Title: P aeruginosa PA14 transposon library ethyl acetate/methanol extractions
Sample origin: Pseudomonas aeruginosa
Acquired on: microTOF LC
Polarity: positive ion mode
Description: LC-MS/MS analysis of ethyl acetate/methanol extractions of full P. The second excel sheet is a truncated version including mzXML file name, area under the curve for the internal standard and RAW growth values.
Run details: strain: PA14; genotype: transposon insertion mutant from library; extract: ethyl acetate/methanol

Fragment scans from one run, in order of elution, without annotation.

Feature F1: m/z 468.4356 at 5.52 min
peak_mz	Rel. Int.
84.0825	64
102.0920	160
123.1195	81
166.1543	48
184.1706	44
299.1244	47
311.2960	979
312.3023	130
328.3203	230
354.3567	44
368.3509	1000
369.3506	230
412.3664	42
468.4422	421

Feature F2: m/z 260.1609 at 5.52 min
peak_mz	Rel. Int.
129.0498	72
130.0655	70
131.0633	61
146.0638	136
147.0653	265
158.0591	70
170.0882	70
175.0619	766
176.0669	131
186.0645	67
188.0684	92
200.1028	64
258.1664	72
260.1642	1000

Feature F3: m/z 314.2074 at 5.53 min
peak_mz	Rel. Int.
147.0653	418
159.0694	393
172.0724	213
174.0533	393
175.0631	992
176.0669	246
186.0580	549
188.0657	328
189.0740	295
198.0972	221
227.0860	393
240.1001	254
312.1920	697
312.3635	1000

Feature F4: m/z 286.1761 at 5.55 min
peak_mz	Rel. Int.
146.0608	89
147.0659	194
174.0571	58
175.0629	532
176.0627	86
186.0545	611
187.0551	59
188.0726	292
189.0776	45
198.0905	53
200.0666	122
202.0846	183
214.0859	53
286.1785	1000

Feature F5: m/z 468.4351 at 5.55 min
peak_mz	Rel. Int.
95.0868	86
102.0899	181
123.1268	49
184.1760	75
193.0784	60
238.1778	49
253.0810	62
311.2934	518
312.2996	181
328.3193	142
354.3325	52
368.3524	1000
369.3565	191
437.1739	62

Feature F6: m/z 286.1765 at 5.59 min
peak_mz	Rel. Int.
146.0546	98
147.0660	229
159.0586	69
174.0603	45
175.0607	262
176.0744	60
186.0538	546
188.0693	164
189.0784	50
190.0785	49
198.0878	44
200.0642	68
202.0879	55
286.1800	1000

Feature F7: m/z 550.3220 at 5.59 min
peak_mz	Rel. Int.
111.0177	136
137.1299	169
153.1263	385
161.1329	293
203.0227	189
211.1291	796
221.0366	139
245.1033	175
270.1934	154
305.1237	408
317.1254	163
357.1836	885
407.2732	1000
409.1698	145

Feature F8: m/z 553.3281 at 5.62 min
peak_mz	Rel. Int.
159.0665	143
169.0450	134
187.0538	143
211.1360	302
212.1384	216
237.1430	182
263.1238	120
305.1285	123
357.1883	599
358.1985	191
385.2277	123
407.2774	1000
408.2745	238
409.2915	462

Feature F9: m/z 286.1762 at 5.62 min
peak_mz	Rel. Int.
146.0547	73
147.0646	102
174.0545	113
175.0628	522
176.0653	97
186.0527	558
187.0619	150
188.0687	363
192.0784	49
198.0966	80
200.0813	64
201.0747	70
202.0904	84
286.1776	1000

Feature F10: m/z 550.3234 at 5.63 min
peak_mz	Rel. Int.
129.0567	212
169.0419	404
193.1311	219
211.1293	1000
221.0365	199
263.0472	199
305.1318	417
331.1470	232
357.1882	537
399.2245	219
407.2760	821
409.2931	205
415.2251	199
449.1685	205

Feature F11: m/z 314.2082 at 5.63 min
peak_mz	Rel. Int.
146.0606	104
174.0508	138
175.0739	150
176.0664	333
186.0602	480
188.0695	352
189.0737	232
202.0908	101
217.0648	119
221.0649	101
241.1376	110
312.1875	248
312.3605	425
314.2093	1000

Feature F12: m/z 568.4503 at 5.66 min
peak_mz	Rel. Int.
102.0894	42
121.1023	36
123.1167	103
124.1159	40
230.1115	48
258.1555	37
311.2925	334
312.2992	51
328.3215	35
368.3512	1000
369.3514	255
394.3791	38
566.3627	42
568.4570	216

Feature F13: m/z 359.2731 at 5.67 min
peak_mz	Rel. Int.
69.0694	326
83.0858	76
93.0733	133
97.0657	299
109.1018	79
111.0786	175
135.1173	384
153.1264	1000
171.1369	139
189.1568	94
196.9858	88
231.0698	73
263.1258	109
274.0627	88

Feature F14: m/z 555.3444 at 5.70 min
peak_mz	Rel. Int.
211.1313	898
215.1253	116
246.1121	122
314.1009	134
340.3232	128
357.1902	863
358.1885	200
386.2144	173
407.2725	197
409.2898	570
410.3016	191
411.2085	215
553.3351	642
555.3486	1000

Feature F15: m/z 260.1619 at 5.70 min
peak_mz	Rel. Int.
146.0572	184
147.0694	105
162.0504	51
175.0589	579
176.0615	47
188.0648	92
189.0507	70
203.0706	43
221.1028	56
235.0790	51
244.1612	58
245.0932	58
258.1453	96
260.1630	1000

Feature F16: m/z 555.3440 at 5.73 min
peak_mz	Rel. Int.
211.1290	584
212.1345	114
229.1397	134
239.1574	95
302.1852	158
357.1885	560
358.1874	156
385.2141	112
407.2708	224
409.1752	112
409.2903	725
410.3007	102
553.3370	144
555.3464	1000

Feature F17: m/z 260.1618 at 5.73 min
peak_mz	Rel. Int.
146.0564	83
147.0625	75
157.0872	55
163.0627	83
167.0589	62
171.0284	73
175.0630	525
176.0608	165
177.0744	73
188.0776	68
188.1500	55
190.0872	78
193.0338	80
260.1617	1000

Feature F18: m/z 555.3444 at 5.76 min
peak_mz	Rel. Int.
169.0466	78
211.1287	415
239.1601	103
244.1660	63
357.1881	412
358.2001	113
385.2253	152
386.2061	60
407.2775	149
409.2905	464
410.2955	121
411.2085	88
553.3451	103
555.3494	1000

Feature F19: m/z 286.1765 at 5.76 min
peak_mz	Rel. Int.
146.0602	75
147.0699	46
159.0691	53
162.0549	50
172.0719	45
174.0508	45
175.0618	428
186.0534	324
187.0553	61
188.0723	154
200.0678	103
202.0813	46
214.0821	67
286.1790	1000

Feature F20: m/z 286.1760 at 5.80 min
peak_mz	Rel. Int.
146.0604	165
147.0655	182
151.0508	144
158.0632	251
159.0665	247
172.0730	134
175.0653	849
176.0686	189
177.0573	120
186.0544	1000
187.0564	299
188.0666	292
200.0697	120
278.1827	124

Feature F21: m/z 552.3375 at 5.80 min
peak_mz	Rel. Int.
153.1268	122
171.1356	220
173.0045	108
181.1569	227
187.0499	112
211.1302	239
239.1607	335
255.1267	124
263.0430	147
263.1179	118
273.1410	124
331.1471	159
357.1910	586
409.2926	1000

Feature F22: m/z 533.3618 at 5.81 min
peak_mz	Rel. Int.
93.0726	55
107.0858	84
135.1169	230
136.1160	54
153.1260	1000
154.1300	62
163.1483	436
164.1529	94
171.1372	500
172.1458	54
181.1576	756
182.1595	119
199.1689	306
200.1693	87

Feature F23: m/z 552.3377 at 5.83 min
peak_mz	Rel. Int.
129.0567	129
153.1268	134
177.0064	209
181.1615	131
199.1681	186
211.1298	441
245.0318	198
273.1432	137
291.1455	188
305.1243	234
357.1895	639
385.2209	186
409.2962	1000
443.2659	137

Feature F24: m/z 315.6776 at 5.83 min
peak_mz	Rel. Int.
147.0665	313
170.0959	400
171.0866	363
174.0592	563
176.0817	338
186.0574	1000
188.0679	388
189.0778	575
211.1332	325
219.0602	338
245.1030	825
249.1009	325
297.3402	350
304.2605	288

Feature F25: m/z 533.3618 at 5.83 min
peak_mz	Rel. Int.
95.0829	87
125.0940	55
135.1164	250
139.1506	49
153.1272	1000
154.1291	127
163.1478	560
164.1481	94
171.1378	464
172.1382	55
181.1576	820
182.1640	58
199.1671	722
200.1728	55

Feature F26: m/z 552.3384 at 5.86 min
peak_mz	Rel. Int.
135.1144	163
158.9941	160
163.1554	292
211.1310	354
239.1575	171
263.0421	148
291.1517	198
304.1827	156
323.1573	171
357.1915	471
385.2231	183
408.2536	148
409.2924	1000
550.6213	148

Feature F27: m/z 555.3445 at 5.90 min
peak_mz	Rel. Int.
169.0528	60
187.0656	90
211.1312	343
215.0410	79
231.0361	60
239.1624	123
286.1808	71
305.1204	86
357.1852	658
358.1835	174
385.2180	154
409.2935	658
410.2873	139
555.3488	1000

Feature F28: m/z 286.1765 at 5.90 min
peak_mz	Rel. Int.
133.0552	102
146.0610	248
147.0653	154
162.0466	100
174.0526	283
175.0643	652
176.0607	221
186.0555	1000
187.0482	272
188.0733	194
198.1054	92
200.0667	534
201.0771	102
202.0907	124

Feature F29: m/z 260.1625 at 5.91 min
peak_mz	Rel. Int.
146.0573	49
147.0713	59
175.0623	448
176.0578	40
186.0558	137
191.0725	49
200.0692	54
214.1166	41
242.1481	56
244.1711	43
245.1927	41
246.1718	49
258.1552	90
260.1652	1000

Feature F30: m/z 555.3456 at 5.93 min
peak_mz	Rel. Int.
67.0554	89
169.0434	97
211.1317	245
212.1308	97
239.1569	188
357.1917	462
358.1980	126
385.2109	142
386.2258	101
409.2942	713
410.2986	190
411.2908	101
538.3386	122
555.3494	1000

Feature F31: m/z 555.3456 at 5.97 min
peak_mz	Rel. Int.
203.0156	118
211.1279	493
240.1680	72
299.2110	88
313.0955	222
357.1854	433
358.1928	146
385.2201	81
409.2964	438
410.2841	134
537.3405	102
538.4387	76
553.3423	86
555.3492	1000

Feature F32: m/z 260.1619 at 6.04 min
peak_mz	Rel. Int.
133.0479	100
146.0570	186
147.0692	256
172.0719	151
175.0613	1000
176.0632	236
186.0520	457
188.0672	121
189.0691	100
254.9496	105

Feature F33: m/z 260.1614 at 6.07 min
peak_mz	Rel. Int.
115.9743	66
130.0652	70
146.0608	68
147.0673	136
162.0550	40
175.0594	451
186.0489	54
187.0581	68
188.0714	92
189.0429	44
198.1057	42
204.0984	50
207.0503	48
260.1626	1000

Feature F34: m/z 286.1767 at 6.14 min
peak_mz	Rel. Int.
130.0605	81
140.0486	87
146.0573	74
147.0623	72
174.0535	107
175.0592	665
186.0524	871
186.9191	59
188.0673	330
189.0757	124
200.0686	135
201.0772	137
202.0924	61
286.1781	1000

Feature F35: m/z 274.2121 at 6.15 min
peak_mz	Rel. Int.
159.0585	154
162.0467	67
172.0802	72
174.0928	114
175.0671	139
176.0832	65
188.0712	67
199.1476	92
244.1678	65
245.1801	80
258.1814	209
259.1906	299
272.2022	167
274.2147	1000

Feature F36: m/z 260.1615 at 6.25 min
peak_mz	Rel. Int.
129.0207	37
146.0572	44
147.0653	86
157.0474	35
162.0551	86
164.9239	49
175.0604	447
176.0632	132
186.0491	51
188.0769	51
201.0776	60
232.1274	55
245.1734	35
260.1643	1000

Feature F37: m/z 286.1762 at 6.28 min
peak_mz	Rel. Int.
146.0572	173
147.0637	82
158.0718	110
159.0671	58
160.0651	56
172.0725	145
175.0631	1000
186.0536	488
187.0585	98
188.0693	306
200.0698	77
201.0779	82
242.1491	91
246.1729	65

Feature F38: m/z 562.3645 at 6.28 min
peak_mz	Rel. Int.
109.0989	83
123.1101	87
125.0341	162
147.1134	87
161.1318	90
163.1483	119
175.0957	105
181.1678	177
199.1611	119
259.1815	108
439.2290	123
515.3438	97
559.4383	90
562.3704	1000

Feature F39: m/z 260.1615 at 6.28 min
peak_mz	Rel. Int.
100.0285	70
135.0631	51
146.0569	116
147.0667	69
158.0592	60
172.0809	38
175.0619	377
176.0755	94
177.0749	49
186.0547	76
188.0683	105
201.0779	42
244.1768	45
260.1642	1000

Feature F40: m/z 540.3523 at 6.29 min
peak_mz	Rel. Int.
166.0722	102
226.0692	91
259.0892	56
286.1797	88
302.1750	80
303.1472	88
311.3066	64
326.6975	118
371.1580	61
395.4650	80
441.2351	59
537.3904	70
537.8394	83
540.3570	1000

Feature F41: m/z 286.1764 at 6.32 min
peak_mz	Rel. Int.
118.0635	73
147.0700	114
159.0709	122
172.0781	128
175.0608	397
176.0684	69
186.0562	692
188.0684	248
200.0733	116
202.0819	86
245.1731	128
268.1645	69
284.1898	69
286.1781	1000

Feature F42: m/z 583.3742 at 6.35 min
peak_mz	Rel. Int.
239.1567	422
246.0320	83
267.1944	122
295.2666	91
357.1790	125
385.2192	504
386.2442	103
414.2386	83
437.3243	393
438.3215	137
460.3553	88
521.3903	85
581.3599	151
583.3799	1000

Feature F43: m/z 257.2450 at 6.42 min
peak_mz	Rel. Int.
65.0356	208
95.0866	169
147.0686	461
172.0802	177
175.0643	1000
186.0568	285
196.2439	200
201.0772	208
202.0817	246

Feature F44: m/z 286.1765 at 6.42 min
peak_mz	Rel. Int.
146.0609	88
147.0665	128
175.0614	387
176.0664	57
183.0700	66
186.0518	581
188.0686	220
189.0779	89
200.0680	86
202.0864	86
272.2049	79
273.2102	100
274.2065	49
286.1775	1000

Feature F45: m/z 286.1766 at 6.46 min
peak_mz	Rel. Int.
146.0583	85
159.0642	62
162.0548	42
174.0549	45
175.0644	243
176.0596	62
186.0551	611
188.0714	104
189.0690	88
201.0824	41
202.0775	45
214.0838	43
273.2084	58
286.1787	1000

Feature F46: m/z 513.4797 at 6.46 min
peak_mz	Rel. Int.
81.0706	114
95.0827	69
103.0725	65
123.1166	93
135.0996	73
139.1080	71
239.2339	250
240.2352	136
248.1313	67
257.2453	1000
258.2472	124
275.2517	240
296.2201	67
311.1029	69

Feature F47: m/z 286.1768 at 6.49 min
peak_mz	Rel. Int.
133.0552	42
146.0589	94
147.0665	85
175.0617	536
184.0803	40
186.0534	379
187.0560	81
188.0674	194
189.0714	45
201.0780	77
202.0860	85
203.0887	47
230.1597	43
286.1801	1000

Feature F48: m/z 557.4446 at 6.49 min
peak_mz	Rel. Int.
80.0580	158
85.0611	111
181.1517	219
191.0902	97
211.1239	194
257.2344	111
276.1558	108
282.1515	100
300.8943	90
301.2077	1000
302.2205	247
384.1250	100
483.2674	115
555.3578	118

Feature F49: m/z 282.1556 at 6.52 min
peak_mz	Rel. Int.
83.0858	144
93.0713	133
119.0872	133
120.0594	107
121.0602	144
133.0847	115
163.1114	119
166.0552	115
183.0675	341
198.0876	167
212.1068	133
226.0952	1000
228.1047	156
254.1666	159

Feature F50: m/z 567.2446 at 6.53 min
peak_mz	Rel. Int.
149.0286	80
149.1272	54
163.1521	55
240.1290	54
265.0627	52
265.2392	62
266.0713	74
284.3014	61
286.1854	54
294.0617	1000
295.0674	126
424.1699	57
438.7199	69
567.2452	178

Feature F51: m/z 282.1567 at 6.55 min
peak_mz	Rel. Int.
79.0575	83
88.0735	76
105.0490	74
106.0646	69
120.0638	69
123.0758	157
147.0743	67
149.1376	74
163.1000	71
183.0713	245
186.0550	74
226.0960	1000
227.0933	129
282.1583	481

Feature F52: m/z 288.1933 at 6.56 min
peak_mz	Rel. Int.
147.0648	225
163.0545	52
174.0490	100
175.0603	869
176.0637	91
184.0718	55
186.0557	631
188.0747	194
189.0804	82
190.0754	61
200.0640	51
201.0773	69
216.1080	54
286.1771	1000

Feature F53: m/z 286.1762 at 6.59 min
peak_mz	Rel. Int.
102.0914	54
146.0594	96
159.0721	72
162.0549	76
174.0544	97
175.0626	678
186.0546	493
187.0587	55
188.0712	211
189.0692	61
214.0817	70
216.0838	60
284.2906	60
286.1794	1000

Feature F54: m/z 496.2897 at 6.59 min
peak_mz	Rel. Int.
172.1136	1000
175.1120	419
201.1586	323
208.0696	339
216.1174	323
266.1536	468
277.0146	403
327.2612	371
353.0970	306
413.3311	436
419.2354	452
421.2738	371
459.3166	355
494.5710	532

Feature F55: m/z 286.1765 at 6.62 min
peak_mz	Rel. Int.
146.0587	130
147.0661	156
160.0733	53
173.0771	54
174.0574	92
175.0635	531
176.0676	139
186.0546	609
187.0556	135
188.0700	264
201.0749	61
202.0874	103
284.2944	61
286.1797	1000

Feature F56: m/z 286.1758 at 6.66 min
peak_mz	Rel. Int.
146.0597	114
159.0668	130
170.0879	63
174.0539	58
175.0629	675
176.0616	84
186.0562	745
187.0565	84
188.0684	195
189.0825	76
198.0969	100
200.0735	123
201.0710	65
286.1787	1000

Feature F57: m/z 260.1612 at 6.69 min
peak_mz	Rel. Int.
91.0532	42
118.0634	45
146.0586	41
147.0641	68
158.0552	37
172.0673	40
174.0508	40
175.0590	527
186.0554	152
188.0674	72
201.0681	58
203.0887	38
258.1371	50
260.1627	1000

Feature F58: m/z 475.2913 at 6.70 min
peak_mz	Rel. Int.
85.0963	95
165.1857	74
231.1956	71
251.0455	979
252.0449	119
263.1981	77
307.1074	819
308.1022	202
325.1198	71
363.1713	1000
364.1806	291
367.4207	83
419.2429	80
420.2799	119

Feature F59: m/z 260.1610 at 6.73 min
peak_mz	Rel. Int.
133.0550	109
146.0631	107
147.0663	123
158.0550	57
167.0667	50
170.0957	50
174.0505	70
175.0612	821
186.0514	107
188.0726	188
190.0693	50
200.0929	68
238.1376	94
260.1608	1000

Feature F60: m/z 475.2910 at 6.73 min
peak_mz	Rel. Int.
117.0611	63
132.0863	91
251.0477	770
252.0658	63
307.1096	616
308.1158	207
347.1568	79
362.2003	126
363.1707	1000
364.1667	77
381.1740	70
401.2148	93
419.2375	109
455.4034	77

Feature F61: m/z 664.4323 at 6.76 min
peak_mz	Rel. Int.
144.0825	63
166.0797	69
188.0973	85
210.1247	73
231.1955	67
311.2940	55
312.2732	57
333.1890	94
361.1914	57
377.2157	61
397.3923	59
500.1570	65
661.4633	79
664.4404	1000

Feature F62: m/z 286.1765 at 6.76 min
peak_mz	Rel. Int.
146.0637	160
147.0741	117
172.0741	90
173.1101	61
175.0621	653
176.0665	61
186.0538	899
187.0578	180
188.0704	196
189.0717	163
200.0744	73
202.0802	84
243.7277	59
286.1760	1000

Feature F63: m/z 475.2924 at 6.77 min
peak_mz	Rel. Int.
105.0686	86
169.1329	107
172.1125	130
173.1137	86
251.0453	723
306.0865	75
307.1098	1000
308.1275	121
343.9105	75
345.1646	84
346.1601	141
363.1703	501
382.1660	112
401.2262	101

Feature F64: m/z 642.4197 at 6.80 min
peak_mz	Rel. Int.
85.1025	52
89.0657	58
102.0594	60
155.1761	44
166.0885	53
178.1025	60
260.1776	63
350.0860	49
403.1963	46
427.3012	46
435.2701	53
553.3186	47
567.0621	49
642.4252	1000

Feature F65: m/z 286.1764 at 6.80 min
peak_mz	Rel. Int.
132.0796	46
133.0556	65
146.0578	191
147.0687	110
162.0553	63
175.0606	327
186.0527	310
187.0561	70
188.0686	159
193.2113	47
198.0945	47
200.0692	138
284.3141	51
286.1794	1000

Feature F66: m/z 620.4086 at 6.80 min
peak_mz	Rel. Int.
273.1987	81
335.3017	79
374.0861	67
374.3080	54
389.1773	67
441.3017	77
459.4816	52
465.6782	59
485.3512	89
497.2683	81
535.3840	72
551.3113	54
617.4760	99
620.4118	1000

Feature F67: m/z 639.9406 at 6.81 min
peak_mz	Rel. Int.
80.0525	881
133.0850	1000
159.1152	714
211.0412	690
265.1569	881
266.1335	690
311.2951	810
377.1975	667
386.1778	833
390.2972	952
401.2531	738
433.2112	714
464.2350	762
578.2733	714

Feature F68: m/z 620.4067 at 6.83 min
peak_mz	Rel. Int.
83.0861	39
144.0756	66
177.1089	38
297.1986	31
437.2676	40
486.2025	33
486.3290	37
498.2795	40
557.3964	31
573.3489	32
592.9272	31
617.4670	32
618.4533	45
620.4149	1000

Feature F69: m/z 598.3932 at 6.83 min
peak_mz	Rel. Int.
80.0526	1000
111.1121	894
133.0852	974
262.1248	737
271.2429	816
283.1815	737
284.2874	605
287.1426	790
288.1913	710
312.3310	605
421.2230	632
512.2055	842
554.8947	605
570.3157	790

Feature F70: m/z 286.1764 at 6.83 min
peak_mz	Rel. Int.
130.0657	71
146.0576	64
159.0752	67
174.0536	55
175.0613	442
176.0693	71
184.0725	60
186.0529	446
188.0697	216
189.0815	65
198.0794	57
201.0780	61
284.2982	46
286.1799	1000

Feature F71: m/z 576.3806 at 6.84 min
peak_mz	Rel. Int.
154.0983	78
236.9600	71
272.0729	71
276.1570	113
289.1768	95
377.2082	138
409.1703	74
440.2718	78
466.8487	85
489.3136	71
509.2956	85
573.4371	163
574.4340	163
576.3849	1000

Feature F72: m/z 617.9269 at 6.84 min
peak_mz	Rel. Int.
97.0800	790
144.0679	816
162.1204	842
166.0969	1000
169.2000	869
177.1124	658
260.1163	605
266.1546	631
289.1768	631
325.2245	658
377.2126	737
421.2230	869
470.3534	631
472.3462	684

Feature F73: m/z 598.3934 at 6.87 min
peak_mz	Rel. Int.
144.0793	28
166.0886	24
188.0913	33
233.1486	20
284.1583	20
314.2036	22
319.1149	23
327.2391	27
379.2822	23
393.2245	21
414.2788	25
527.3765	27
536.4615	22
598.3975	1000

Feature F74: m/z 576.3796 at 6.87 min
peak_mz	Rel. Int.
132.9822	36
134.0944	42
166.0867	40
177.1173	33
227.1246	33
260.1675	38
358.1707	41
378.2153	31
431.7004	35
474.3012	33
542.8138	31
553.6788	39
573.4318	43
576.3851	1000

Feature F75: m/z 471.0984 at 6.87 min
peak_mz	Rel. Int.
86.0873	56
116.0522	219
117.0548	56
156.1065	54
172.1139	1000
173.1146	127
191.0645	64
192.1321	56
204.0849	50
229.1560	54
270.0159	54
286.0262	60
288.0360	60
431.2899	56

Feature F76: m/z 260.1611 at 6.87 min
peak_mz	Rel. Int.
104.0458	55
132.0797	60
146.0582	86
147.0632	80
172.1310	47
174.0514	47
175.0617	547
176.0754	47
186.0537	81
187.0639	49
188.0721	242
189.0785	86
258.1467	146
260.1620	1000

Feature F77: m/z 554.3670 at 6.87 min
peak_mz	Rel. Int.
89.0635	73
144.0678	88
185.0816	97
187.0593	66
225.0735	66
229.1560	62
375.1844	84
385.2516	71
513.4033	71
551.3685	84
551.6180	163
552.3448	86
552.5631	73
554.3737	1000

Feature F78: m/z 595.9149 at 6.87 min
peak_mz	Rel. Int.
89.0635	542
118.1054	472
144.0784	1000
172.1143	514
175.1378	528
177.1065	333
193.1938	333
221.1320	375
247.9462	333
377.2069	444
378.2029	500
421.2489	458
507.2834	444
592.6010	375

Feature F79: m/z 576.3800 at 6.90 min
peak_mz	Rel. Int.
97.1050	646
118.0221	562
133.0850	562
144.0753	792
163.0711	604
175.0955	688
274.1371	833
301.1783	750
333.1808	1000
381.2084	688
419.2493	604
569.2953	604
573.3987	583
574.4280	1000

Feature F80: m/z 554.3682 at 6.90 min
peak_mz	Rel. Int.
144.0753	33
166.0967	32
177.1086	35
282.1844	26
437.2403	24
439.2285	25
497.2264	21
525.3287	39
540.5583	21
551.3545	27
551.4972	26
551.6331	49
552.6357	30
554.3737	1000

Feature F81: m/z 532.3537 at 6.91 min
peak_mz	Rel. Int.
128.0525	112
155.0728	125
161.1397	87
170.1962	91
321.1333	79
327.1235	87
375.2334	149
397.3301	95
495.2527	100
526.2787	112
529.4056	270
530.3476	162
532.3608	1000

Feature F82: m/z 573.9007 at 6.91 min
peak_mz	Rel. Int.
89.0603	707
116.0157	610
127.0734	634
177.1171	561
219.1080	707
239.1133	610
259.1710	658
269.2830	610
302.1525	1000
320.0148	634
344.2309	756
349.2992	658
377.2165	1000
480.1351	854

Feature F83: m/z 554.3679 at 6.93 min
peak_mz	Rel. Int.
133.0850	19
221.1412	28
221.9666	22
270.2096	25
289.1872	22
295.1577	19
321.1104	19
416.2528	22
439.2151	23
527.2881	22
550.6423	44
551.6384	23
552.4117	28
554.3730	1000

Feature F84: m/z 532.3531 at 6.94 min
peak_mz	Rel. Int.
185.0854	33
229.1558	28
303.1283	28
331.1685	30
347.1700	37
378.2397	28
391.1917	33
409.6598	42
415.2520	24
479.2416	26
485.3308	24
526.2787	28
529.3802	33
532.3582	1000

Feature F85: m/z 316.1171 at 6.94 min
peak_mz	Rel. Int.
105.0624	108
146.0868	132
148.1122	115
154.0137	111
163.1118	153
175.0610	292
221.2360	122
230.0347	111
260.0568	997
262.0560	219
300.0888	160
301.2365	118
314.2095	1000
316.1173	556

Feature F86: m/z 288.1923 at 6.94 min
peak_mz	Rel. Int.
146.0588	65
147.0652	132
158.0636	59
159.0688	74
173.0771	38
174.0537	57
175.0621	495
176.0667	69
186.0565	538
187.0592	93
188.0677	172
189.0779	49
286.1796	611
288.1958	1000

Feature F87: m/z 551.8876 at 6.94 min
peak_mz	Rel. Int.
139.0701	600
144.0753	711
166.0884	823
208.0608	600
219.1740	667
237.1461	645
243.0920	734
258.1561	623
277.1107	711
298.3461	1000
336.1425	623
405.3877	623
543.3629	711
549.3452	645

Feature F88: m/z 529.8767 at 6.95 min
peak_mz	Rel. Int.
94.0641	667
125.1123	564
144.0830	974
147.0669	590
157.0795	692
177.1121	692
197.0488	744
201.0958	692
219.0702	692
225.1020	539
227.1820	539
249.1720	615
398.2326	769
421.2354	1000

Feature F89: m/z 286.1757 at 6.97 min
peak_mz	Rel. Int.
119.0770	89
146.0558	118
147.0658	267
174.0522	234
175.0616	1000
176.0688	113
186.0541	959
187.0625	123
188.0676	215
192.0700	64
200.0720	175
201.0767	156
202.0837	66
244.1341	86

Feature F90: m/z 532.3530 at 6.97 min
peak_mz	Rel. Int.
89.0574	85
155.0807	82
203.1074	79
211.1059	106
252.0477	157
261.1758	91
307.1304	94
335.2198	76
346.0782	103
383.2271	79
407.2378	130
445.4084	82
463.2464	85
532.3589	1000

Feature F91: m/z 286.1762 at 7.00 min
peak_mz	Rel. Int.
131.0705	72
146.0595	83
147.0675	186
158.0555	85
174.0505	204
175.0654	606
176.0683	189
183.0668	72
186.0535	949
187.0560	235
188.0656	333
189.0790	154
202.0872	92
286.1781	1000
